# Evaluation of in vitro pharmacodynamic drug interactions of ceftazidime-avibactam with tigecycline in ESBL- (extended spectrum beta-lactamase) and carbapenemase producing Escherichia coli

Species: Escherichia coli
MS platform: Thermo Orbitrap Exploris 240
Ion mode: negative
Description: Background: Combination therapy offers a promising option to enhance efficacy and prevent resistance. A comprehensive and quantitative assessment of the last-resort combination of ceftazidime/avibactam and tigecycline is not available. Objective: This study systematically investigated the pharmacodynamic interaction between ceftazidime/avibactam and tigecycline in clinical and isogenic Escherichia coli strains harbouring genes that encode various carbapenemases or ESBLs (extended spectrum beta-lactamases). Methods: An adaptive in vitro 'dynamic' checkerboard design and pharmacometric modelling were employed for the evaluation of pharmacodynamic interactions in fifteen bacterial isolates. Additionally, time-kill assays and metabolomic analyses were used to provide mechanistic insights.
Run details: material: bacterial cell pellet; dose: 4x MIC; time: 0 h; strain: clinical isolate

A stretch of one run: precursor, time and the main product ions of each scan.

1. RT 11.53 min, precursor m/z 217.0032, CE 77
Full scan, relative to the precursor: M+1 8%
59.014=100 174.993=23 88.041=14 100.774=8 133.371=7 148.636=7 126.762=6

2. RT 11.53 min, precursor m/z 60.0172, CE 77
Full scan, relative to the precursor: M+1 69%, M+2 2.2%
60.017=100

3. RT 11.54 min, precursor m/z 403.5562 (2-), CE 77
134.047=100 158.926=25 339.081=23 96.970=21 272.957=18 381.091=16 461.055=15 211.000=14 107.036=14 728.154=13

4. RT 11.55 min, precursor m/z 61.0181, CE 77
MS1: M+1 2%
61.018=100

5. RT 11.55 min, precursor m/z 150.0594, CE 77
105.066=100 132.049=50 150.059=38 106.070=37 79.958=16 133.053=7

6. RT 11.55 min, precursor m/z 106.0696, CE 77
106.070=100 41.015=8 45.336=7 66.556=6

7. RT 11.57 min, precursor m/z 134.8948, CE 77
134.895=100 99.926=14 90.047=4 91.050=2 118.014=1 73.021=1

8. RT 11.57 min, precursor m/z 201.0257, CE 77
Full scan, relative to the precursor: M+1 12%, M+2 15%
59.014=100 201.026=9 157.036=6 53.979=4 69.085=4

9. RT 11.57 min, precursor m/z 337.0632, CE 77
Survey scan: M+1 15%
146.046=100 102.057=31 128.036=29 61.901=15

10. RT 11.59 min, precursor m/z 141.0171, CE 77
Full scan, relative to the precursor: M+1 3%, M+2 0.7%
59.014=100

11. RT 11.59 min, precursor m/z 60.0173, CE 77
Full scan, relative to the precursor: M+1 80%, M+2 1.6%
60.017=100

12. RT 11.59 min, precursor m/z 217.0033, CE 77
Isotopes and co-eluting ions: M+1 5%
59.014=100 174.993=32 217.003=9 139.065=5 94.954=4

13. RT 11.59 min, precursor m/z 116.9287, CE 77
116.929=100 99.926=36 73.030=31

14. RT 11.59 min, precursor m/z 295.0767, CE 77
136.044=100 91.051=25 119.018=9 101.921=4

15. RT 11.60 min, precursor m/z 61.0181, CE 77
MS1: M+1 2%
61.018=100 41.958=1

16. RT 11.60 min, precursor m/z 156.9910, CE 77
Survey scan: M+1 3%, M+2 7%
59.014=100 52.025=6

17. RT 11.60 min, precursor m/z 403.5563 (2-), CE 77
134.047=100 638.065=47 607.339=45 436.504=44 137.086=39 235.699=36

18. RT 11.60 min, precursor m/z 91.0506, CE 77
91.051=100 80.978=4 62.896=4

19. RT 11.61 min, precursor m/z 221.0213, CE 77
136.044=100 91.051=33 61.989=26 119.017=13 59.014=9 113.958=7 105.987=7

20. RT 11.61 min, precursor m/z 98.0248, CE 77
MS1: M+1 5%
98.025=100 70.623=20

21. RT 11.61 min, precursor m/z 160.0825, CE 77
160.083=100 98.063=66 143.056=30 140.915=20 117.929=19 61.038=19 55.931=17

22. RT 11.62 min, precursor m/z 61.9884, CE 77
61.988=100 45.994=7

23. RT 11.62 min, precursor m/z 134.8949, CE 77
134.895=100 99.926=15 90.047=5 91.051=2 118.014=1 117.029=1

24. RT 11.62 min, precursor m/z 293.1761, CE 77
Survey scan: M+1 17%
221.155=100 236.106=67 220.146=65 71.014=14 264.836=11 88.978=11

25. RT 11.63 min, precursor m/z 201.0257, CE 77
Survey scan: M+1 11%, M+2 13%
59.014=100 201.028=4 117.042=4 64.053=3

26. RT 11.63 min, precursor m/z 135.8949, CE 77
91.051=100 119.017=26 74.024=14 118.033=6 135.895=5 74.016=2 43.002=1

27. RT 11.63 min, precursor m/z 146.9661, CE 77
61.988=100 103.060=9 50.002=4 129.040=4 51.071=4

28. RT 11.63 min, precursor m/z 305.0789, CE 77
136.043=100 91.051=28 162.916=23 99.926=22 146.046=21 100.934=17

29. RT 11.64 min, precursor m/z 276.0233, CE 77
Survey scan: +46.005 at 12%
168.994=100 185.027=63 171.010=51 196.999=51 100.029=38

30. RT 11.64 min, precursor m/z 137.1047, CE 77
137.105=100 99.926=86 125.005=11 55.074=9 41.967=9 43.914=9

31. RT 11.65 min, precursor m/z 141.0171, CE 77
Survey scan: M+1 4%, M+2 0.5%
59.014=100

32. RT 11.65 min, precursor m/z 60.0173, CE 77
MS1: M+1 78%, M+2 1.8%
60.017=100

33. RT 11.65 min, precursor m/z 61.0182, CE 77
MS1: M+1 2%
61.018=100

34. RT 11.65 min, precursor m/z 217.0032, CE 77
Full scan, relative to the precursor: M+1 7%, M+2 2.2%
59.014=100 174.993=32 217.004=8 132.031=8 63.004=4

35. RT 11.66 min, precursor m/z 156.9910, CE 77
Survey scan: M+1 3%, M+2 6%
59.014=100 67.218=6 120.370=6 75.936=5 44.342=5

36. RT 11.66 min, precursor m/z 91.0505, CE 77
91.051=100 59.183=6 63.852=6

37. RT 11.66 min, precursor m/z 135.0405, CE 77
99.926=100 90.047=16 135.041=13 91.051=11 118.014=7 44.065=4 119.016=4

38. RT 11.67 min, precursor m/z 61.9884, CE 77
61.988=100 45.994=6

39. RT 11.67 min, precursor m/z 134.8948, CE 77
134.895=100 99.926=14 90.047=3 91.051=2 118.014=1

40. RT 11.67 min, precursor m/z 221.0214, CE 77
136.044=100 91.050=30 61.989=18 119.017=13 138.165=5

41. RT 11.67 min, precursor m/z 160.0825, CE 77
160.083=100 98.063=54 143.056=39 85.060=21 70.041=19

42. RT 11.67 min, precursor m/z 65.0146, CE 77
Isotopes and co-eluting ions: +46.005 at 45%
65.015=100

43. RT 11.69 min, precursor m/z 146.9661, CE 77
61.988=100 45.994=4 119.908=2 44.066=2

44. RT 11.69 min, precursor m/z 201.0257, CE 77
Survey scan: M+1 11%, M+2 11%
59.014=100 157.035=8 201.025=7 66.191=4 178.630=4 161.500=4 63.143=3 59.772=3 49.398=3

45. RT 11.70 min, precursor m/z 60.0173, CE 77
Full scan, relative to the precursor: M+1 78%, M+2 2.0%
60.017=100

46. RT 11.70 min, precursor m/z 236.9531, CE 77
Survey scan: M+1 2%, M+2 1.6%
116.929=100 99.926=41 100.934=8 162.917=7 59.014=5

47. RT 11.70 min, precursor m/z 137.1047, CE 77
137.105=100 99.926=58 63.088=14 57.921=11

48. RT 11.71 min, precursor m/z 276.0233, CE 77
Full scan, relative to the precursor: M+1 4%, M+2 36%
171.009=100 168.993=86 105.906=38 103.119=34

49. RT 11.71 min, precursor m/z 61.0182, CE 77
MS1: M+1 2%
61.018=100

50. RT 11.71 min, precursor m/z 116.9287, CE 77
116.929=100 99.926=30 73.030=20

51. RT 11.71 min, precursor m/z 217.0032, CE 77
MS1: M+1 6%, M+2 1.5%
59.014=100 174.993=26 176.836=5 56.266=5 58.863=5 65.271=4 142.554=4 97.336=4

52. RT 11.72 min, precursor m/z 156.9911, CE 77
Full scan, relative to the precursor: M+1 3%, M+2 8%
59.014=100 47.704=7

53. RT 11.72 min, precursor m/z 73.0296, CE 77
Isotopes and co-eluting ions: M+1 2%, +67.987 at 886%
73.030=100 68.961=5

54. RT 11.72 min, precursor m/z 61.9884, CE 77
61.988=100 45.994=6

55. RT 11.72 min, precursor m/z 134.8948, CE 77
134.895=100 99.926=15 90.047=2 91.050=1

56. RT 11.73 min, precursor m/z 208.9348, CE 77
73.227=100 76.003=83 96.340=72

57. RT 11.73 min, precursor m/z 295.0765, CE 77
136.044=100 56.634=20 56.161=20 67.652=19 95.795=18 147.716=18 99.120=17 58.964=17

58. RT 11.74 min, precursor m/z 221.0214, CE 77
136.044=100 91.051=42 61.989=26 146.919=10 164.827=9

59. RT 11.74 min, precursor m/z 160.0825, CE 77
160.082=100 98.063=62 143.056=48 112.901=16

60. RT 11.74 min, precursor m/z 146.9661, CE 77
61.988=100 45.994=4

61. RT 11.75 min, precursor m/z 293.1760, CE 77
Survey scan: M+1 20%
221.155=100 220.148=84 236.105=58 56.068=8

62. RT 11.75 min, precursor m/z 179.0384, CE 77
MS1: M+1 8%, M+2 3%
159.610=100 163.805=82 64.433=79 47.812=77

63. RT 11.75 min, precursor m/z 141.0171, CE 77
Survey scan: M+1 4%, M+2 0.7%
59.014=100

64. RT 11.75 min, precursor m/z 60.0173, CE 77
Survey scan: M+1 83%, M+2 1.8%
60.017=100

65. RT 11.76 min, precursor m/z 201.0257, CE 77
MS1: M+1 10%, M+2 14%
59.014=100 157.036=6 100.485=5 58.672=5 78.615=4 152.651=4

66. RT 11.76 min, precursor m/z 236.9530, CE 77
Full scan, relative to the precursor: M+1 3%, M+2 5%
116.929=100 99.926=40 100.934=8 59.014=7 162.917=5 203.885=4

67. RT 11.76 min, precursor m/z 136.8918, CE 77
136.892=100 99.926=10

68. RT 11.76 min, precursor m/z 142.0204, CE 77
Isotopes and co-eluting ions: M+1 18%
60.017=100 59.014=96 43.606=18 51.522=17 105.450=17 88.827=16 69.877=16

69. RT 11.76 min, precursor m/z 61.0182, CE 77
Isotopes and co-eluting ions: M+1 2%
61.018=100

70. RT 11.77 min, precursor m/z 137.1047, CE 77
137.105=100 99.926=45 48.027=9

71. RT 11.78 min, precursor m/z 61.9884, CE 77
61.988=100 45.994=7

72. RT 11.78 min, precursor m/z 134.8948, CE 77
134.895=100 99.926=15 90.047=1

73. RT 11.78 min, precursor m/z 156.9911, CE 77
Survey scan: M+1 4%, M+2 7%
59.014=100 149.905=6

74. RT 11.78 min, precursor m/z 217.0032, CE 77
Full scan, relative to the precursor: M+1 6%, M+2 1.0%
59.014=100 174.993=28 217.003=5 132.884=4 52.933=4

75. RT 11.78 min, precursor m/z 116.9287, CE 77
116.929=100 99.926=34 73.030=25 99.009=3 66.978=2

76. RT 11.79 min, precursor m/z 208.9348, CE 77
61.313=100 57.710=97 92.132=92 48.858=88 140.481=78

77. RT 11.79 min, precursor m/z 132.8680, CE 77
132.868=100 115.004=15 71.014=10 117.036=7 60.899=7

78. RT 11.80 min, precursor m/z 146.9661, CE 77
61.988=100 45.994=5

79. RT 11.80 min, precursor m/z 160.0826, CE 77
160.082=100 98.063=50 143.056=37 74.016=18

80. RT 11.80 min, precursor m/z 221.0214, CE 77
136.044=100 91.051=22 61.989=20 81.905=17 131.099=16

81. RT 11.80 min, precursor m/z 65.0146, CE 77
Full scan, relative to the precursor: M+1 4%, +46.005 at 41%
65.015=100 64.007=5 63.601=5

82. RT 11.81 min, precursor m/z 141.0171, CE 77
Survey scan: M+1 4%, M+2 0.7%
59.014=100 141.018=1

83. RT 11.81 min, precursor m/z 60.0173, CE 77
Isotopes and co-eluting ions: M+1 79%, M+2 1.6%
60.017=100

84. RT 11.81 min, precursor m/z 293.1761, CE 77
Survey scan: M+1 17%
221.155=100 220.148=74 236.106=56 87.635=12 126.218=12

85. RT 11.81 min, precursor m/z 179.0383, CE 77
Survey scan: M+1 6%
153.171=100 110.399=94 80.500=92

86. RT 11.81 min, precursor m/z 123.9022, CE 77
123.902=100 48.609=10 115.728=9 71.365=9 96.585=9 53.062=8

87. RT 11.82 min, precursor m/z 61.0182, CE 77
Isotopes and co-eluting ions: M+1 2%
61.018=100

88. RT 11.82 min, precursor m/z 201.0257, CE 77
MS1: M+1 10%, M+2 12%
59.014=100 157.036=6

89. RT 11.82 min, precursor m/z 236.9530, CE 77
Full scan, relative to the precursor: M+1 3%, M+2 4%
116.929=100 99.926=35 76.970=5 54.928=5

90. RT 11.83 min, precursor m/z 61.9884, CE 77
61.988=100 45.994=7

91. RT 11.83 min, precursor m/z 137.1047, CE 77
137.105=100 99.926=29 45.939=12 49.066=10

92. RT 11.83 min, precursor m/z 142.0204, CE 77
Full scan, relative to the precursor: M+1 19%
59.014=100 60.017=82 64.916=18 50.046=17 87.970=16 133.999=15 82.012=14

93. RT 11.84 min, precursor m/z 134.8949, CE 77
134.895=100 99.926=13 83.936=1 73.902=1 56.017=1

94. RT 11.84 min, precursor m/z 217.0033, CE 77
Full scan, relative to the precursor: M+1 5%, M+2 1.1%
59.014=100 174.993=30 217.004=6 179.008=4

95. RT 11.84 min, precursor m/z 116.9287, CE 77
73.030=100 116.929=58 99.926=21 99.009=9 62.922=1

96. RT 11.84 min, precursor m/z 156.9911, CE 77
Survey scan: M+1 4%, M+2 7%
59.014=100 46.024=7 105.031=6

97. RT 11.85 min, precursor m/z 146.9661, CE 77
61.988=100 45.994=4 146.967=1

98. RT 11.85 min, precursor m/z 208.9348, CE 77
61.624=100 67.186=100 91.300=89 147.671=87

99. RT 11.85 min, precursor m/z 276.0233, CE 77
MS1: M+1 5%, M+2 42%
171.009=100 168.993=91 73.054=60 229.015=55 185.025=49 192.092=48

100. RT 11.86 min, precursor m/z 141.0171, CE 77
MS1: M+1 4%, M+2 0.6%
59.014=100

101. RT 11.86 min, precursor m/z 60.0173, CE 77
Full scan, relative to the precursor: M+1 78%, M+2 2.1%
60.017=100 59.014=1

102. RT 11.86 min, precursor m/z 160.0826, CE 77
160.083=100 98.063=51 116.072=36 143.057=35

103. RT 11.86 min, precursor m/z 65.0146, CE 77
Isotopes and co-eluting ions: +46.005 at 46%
65.015=100 47.411=5

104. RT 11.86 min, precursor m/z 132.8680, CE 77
132.868=100 115.004=16 71.014=14 106.994=8

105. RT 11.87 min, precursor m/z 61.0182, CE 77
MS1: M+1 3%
61.018=100

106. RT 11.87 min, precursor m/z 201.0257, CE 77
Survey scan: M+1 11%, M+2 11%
59.014=100 157.036=7 201.028=5 166.206=4

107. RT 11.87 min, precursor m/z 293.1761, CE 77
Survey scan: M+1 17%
221.155=100 236.106=58 220.147=57 69.010=10

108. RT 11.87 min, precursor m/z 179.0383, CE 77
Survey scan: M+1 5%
150.285=100 142.546=99 78.825=95 137.118=93 64.145=93 140.523=92 109.654=91 129.949=83

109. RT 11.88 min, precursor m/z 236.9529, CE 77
116.929=100 99.926=35 139.001=12 138.015=6 54.047=6 61.061=5

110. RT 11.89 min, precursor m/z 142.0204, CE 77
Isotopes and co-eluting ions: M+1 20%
59.014=100 60.017=90 126.896=20

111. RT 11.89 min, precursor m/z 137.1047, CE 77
137.105=100 99.926=23

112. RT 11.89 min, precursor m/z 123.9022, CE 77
123.902=100 81.546=10 93.656=10 43.205=10 65.314=10 53.702=9 94.145=9 41.312=9 45.849=9

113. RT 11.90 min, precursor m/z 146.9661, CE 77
61.988=100 45.994=3

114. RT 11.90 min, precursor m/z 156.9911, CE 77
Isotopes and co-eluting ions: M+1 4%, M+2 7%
59.014=100 95.467=9 77.010=9 50.527=8 141.635=7 72.275=7

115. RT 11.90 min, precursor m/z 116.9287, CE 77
73.030=100 99.009=10 116.929=3 55.019=1

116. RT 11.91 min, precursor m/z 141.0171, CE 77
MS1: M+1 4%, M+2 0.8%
59.014=100

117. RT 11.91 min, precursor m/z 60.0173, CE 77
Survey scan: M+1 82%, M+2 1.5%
60.017=100

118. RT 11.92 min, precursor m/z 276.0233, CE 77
168.994=100 171.008=62 99.131=53 136.044=49 255.959=44
